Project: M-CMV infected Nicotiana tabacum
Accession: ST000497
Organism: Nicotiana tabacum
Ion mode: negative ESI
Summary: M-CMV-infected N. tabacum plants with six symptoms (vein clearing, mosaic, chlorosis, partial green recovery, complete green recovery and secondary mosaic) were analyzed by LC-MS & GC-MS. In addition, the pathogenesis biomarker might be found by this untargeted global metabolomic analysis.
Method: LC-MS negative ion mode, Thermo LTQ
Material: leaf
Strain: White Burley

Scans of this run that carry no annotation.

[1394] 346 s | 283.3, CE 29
mz_values = [129.0, 238.3, 263.6, 264.3, 265.1, 266.2, 283.2]
intensity_values = [2, 2, 2, 2, 68, 13, 100]

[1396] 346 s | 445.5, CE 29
mz_values = [191.1, 295.2, 313.4, 314.3, 331.3, 332.4, 415.3, 416.4, 427.4, 428.5]
intensity_values = [12, 5, 100, 20, 22, 6, 39, 12, 15, 5]

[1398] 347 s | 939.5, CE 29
mz_values = [379.2, 497.3, 555.2, 556.3, 628.2, 629.4, 657.2, 658.4, 659.3, 905.9, 907.7, 908.6, 909.6]
intensity_values = [4, 4, 17, 14, 4, 2, 5, 2, 5, 2, 100, 64, 38]

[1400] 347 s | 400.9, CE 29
mz_values = [168.9, 269.2, 283.6, 311.3, 327.3, 328.4, 343.2, 357.4, 369.1, 370.3, 373.3, 383.3, 387.5, 401.1]
intensity_values = [41, 49, 95, 98, 62, 41, 62, 40, 60, 72, 100, 92, 54, 66]

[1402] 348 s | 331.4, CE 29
mz_values = [313.3, 314.3, 331.3]
intensity_values = [100, 22, 30]

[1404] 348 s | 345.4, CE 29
mz_values = [313.3, 314.3, 331.3, 332.3]
intensity_values = [100, 24, 33, 8]

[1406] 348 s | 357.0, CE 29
mz_values = [295.2, 296.2, 313.3, 314.4, 325.2, 331.4, 332.4, 339.1, 357.3]
intensity_values = [22, 5, 100, 20, 2, 18, 3, 3, 7]

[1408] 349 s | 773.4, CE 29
mz_values = [277.2, 513.1, 641.8]
intensity_values = [100, 9, 16]

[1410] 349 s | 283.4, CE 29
mz_values = [137.9, 150.0, 197.0, 265.2, 266.3, 283.3]
intensity_values = [2, 2, 3, 86, 11, 100]

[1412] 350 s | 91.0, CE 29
mz_values = [58.9, 71.0, 88.9, 90.9]
intensity_values = [1, 2, 2, 100]

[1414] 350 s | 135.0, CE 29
mz_values = [90.7, 134.9]
intensity_values = [100, 5]

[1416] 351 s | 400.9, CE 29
mz_values = [166.8, 280.0, 283.5, 309.4, 329.4, 354.1, 360.3, 369.4, 374.1, 383.3, 384.3, 385.4, 386.2, 401.2]
intensity_values = [28, 32, 46, 62, 29, 36, 30, 64, 63, 82, 43, 100, 60, 41]

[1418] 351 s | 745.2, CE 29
mz_values = [249.2, 277.2, 283.2, 311.3, 485.2, 507.3, 513.1]
intensity_values = [47, 100, 4, 7, 6, 3, 9]

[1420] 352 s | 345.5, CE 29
mz_values = [313.2, 314.2, 331.3, 332.3]
intensity_values = [100, 23, 34, 9]

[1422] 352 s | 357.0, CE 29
mz_values = [295.2, 296.3, 313.4, 314.4, 331.3, 332.3, 355.3, 357.3]
intensity_values = [24, 4, 100, 19, 18, 4, 2, 6]

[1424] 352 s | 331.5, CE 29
mz_values = [313.3, 314.3, 331.2]
intensity_values = [100, 22, 31]

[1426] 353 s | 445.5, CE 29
mz_values = [190.9, 295.3, 313.3, 314.2, 331.2, 332.3, 415.4, 416.5, 427.3, 428.4]
intensity_values = [13, 6, 100, 21, 22, 5, 41, 14, 16, 5]

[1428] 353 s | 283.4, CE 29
mz_values = [193.0, 212.4, 219.1, 223.3, 225.4, 239.4, 253.2, 255.4, 265.2, 266.2, 283.3]
intensity_values = [2, 6, 2, 3, 2, 9, 2, 4, 85, 15, 100]

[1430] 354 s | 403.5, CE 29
mz_values = [148.7, 313.3, 314.3, 331.3, 332.4, 387.2, 388.3]
intensity_values = [11, 75, 15, 17, 5, 100, 31]

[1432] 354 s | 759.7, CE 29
mz_values = [627.7, 628.7]
intensity_values = [100, 37]

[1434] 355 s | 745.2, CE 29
mz_values = [249.2, 277.2, 485.2, 507.3, 513.3, 743.6]
intensity_values = [46, 100, 6, 7, 10, 3]

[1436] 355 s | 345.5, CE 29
mz_values = [313.3, 314.3, 331.3, 332.3]
intensity_values = [100, 23, 34, 9]

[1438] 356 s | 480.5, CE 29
mz_values = [408.6, 409.5, 410.5, 421.4, 423.6, 424.4, 425.4, 437.4]
intensity_values = [10, 100, 18, 3, 9, 67, 19, 4]

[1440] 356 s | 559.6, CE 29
mz_values = [427.4, 428.5]
intensity_values = [100, 25]

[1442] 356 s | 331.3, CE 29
mz_values = [313.4, 314.3, 331.3]
intensity_values = [100, 20, 29]

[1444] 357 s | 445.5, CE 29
mz_values = [191.0, 295.3, 313.3, 314.3, 331.2, 332.4, 415.4, 416.4, 427.4, 428.5]
intensity_values = [13, 5, 100, 22, 23, 5, 40, 13, 14, 5]

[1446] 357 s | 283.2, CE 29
mz_values = [126.9, 210.1, 221.2, 238.2, 239.2, 240.4, 250.2, 252.2, 256.1, 264.3, 265.1, 266.3, 267.1, 283.3]
intensity_values = [6, 7, 6, 11, 26, 7, 7, 4, 5, 20, 100, 23, 5, 57]

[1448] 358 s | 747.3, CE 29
mz_values = [249.2, 250.4, 251.2, 277.2, 278.2, 279.3, 485.1, 507.5, 508.2, 509.3, 510.4, 513.2, 655.7]
intensity_values = [25, 5, 29, 100, 10, 3, 2, 4, 10, 12, 2, 7, 3]

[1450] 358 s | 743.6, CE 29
mz_values = [279.2, 415.2, 489.3, 507.4, 508.3, 741.7, 743.7]
intensity_values = [7, 3, 2, 100, 14, 6, 3]

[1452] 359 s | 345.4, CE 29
mz_values = [313.2, 314.3, 331.3, 332.4]
intensity_values = [100, 25, 35, 9]
